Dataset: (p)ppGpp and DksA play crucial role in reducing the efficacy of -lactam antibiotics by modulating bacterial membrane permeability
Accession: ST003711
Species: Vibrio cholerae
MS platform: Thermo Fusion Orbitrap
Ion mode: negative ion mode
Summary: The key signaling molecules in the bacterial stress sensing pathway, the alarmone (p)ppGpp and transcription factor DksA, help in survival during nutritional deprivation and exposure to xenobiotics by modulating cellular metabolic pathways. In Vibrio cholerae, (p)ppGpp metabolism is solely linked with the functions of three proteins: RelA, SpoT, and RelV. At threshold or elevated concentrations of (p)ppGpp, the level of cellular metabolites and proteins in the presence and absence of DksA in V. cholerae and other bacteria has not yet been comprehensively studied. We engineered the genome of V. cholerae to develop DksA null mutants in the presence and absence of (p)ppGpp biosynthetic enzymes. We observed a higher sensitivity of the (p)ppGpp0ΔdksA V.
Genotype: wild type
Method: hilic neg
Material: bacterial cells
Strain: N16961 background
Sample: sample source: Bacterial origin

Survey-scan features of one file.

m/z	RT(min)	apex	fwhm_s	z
150.9803	5.26	1.3e4	11	-
279.8394	5.26	1.1e4	11	-
226.8922	5.26	1.1e4	9	-
302.8222	5.26	1.0e4	9	-
376.7548	5.26	9.5e3	11	-
374.7576	5.26	8.8e3	9	-
252.9967	5.26	8.0e3	7	-
215.9553	5.26	7.9e3	7	-
221.8525	5.26	7.6e3	21	-
255.0124	5.26	7.5e3	9	-
336.8017	5.26	7.4e3	7	-
522.6709	5.26	6.5e3	18	-
450.6873	5.26	6.4e3	7	-
284.8510	5.26	6.4e3	7	-
310.8538	5.26	6.2e3	11	-
360.7806	5.26	5.3e3	9	-
602.5662	5.26	5.2e3	9	-
297.0829	5.28	3.6e4	12	-
212.9808	5.28	2.3e4	11	-
228.9078	5.28	1.7e4	14	-
198.9651	5.28	1.7e4	11	-
270.9864	5.28	1.2e4	9	-
193.8155	5.28	9.7e3	20	-
213.1245	5.28	8.0e3	20	-
197.0067	5.28	7.5e3	9	-
230.9050	5.28	7.4e3	9	-
338.7987	5.28	7.4e3	9	-
189.0880	5.28	7.2e3	16	-
154.8686	5.28	6.5e3	34	-
528.6329	5.28	6.2e3	21	-
257.0281	5.28	6.1e3	9	-
212.9339	5.28	5.7e3	9	-
85.0041	5.28	5.6e3	32	-
295.0672	5.31	4.1e4	11	-
218.0670	5.31	1.8e4	11	-
119.0234	5.31	1.6e4	14	-
304.8378	5.31	1.4e4	12	-
238.9367	5.31	1.0e4	18	-
299.0986	5.31	8.1e3	9	-
436.7291	5.31	8.0e3	12	-
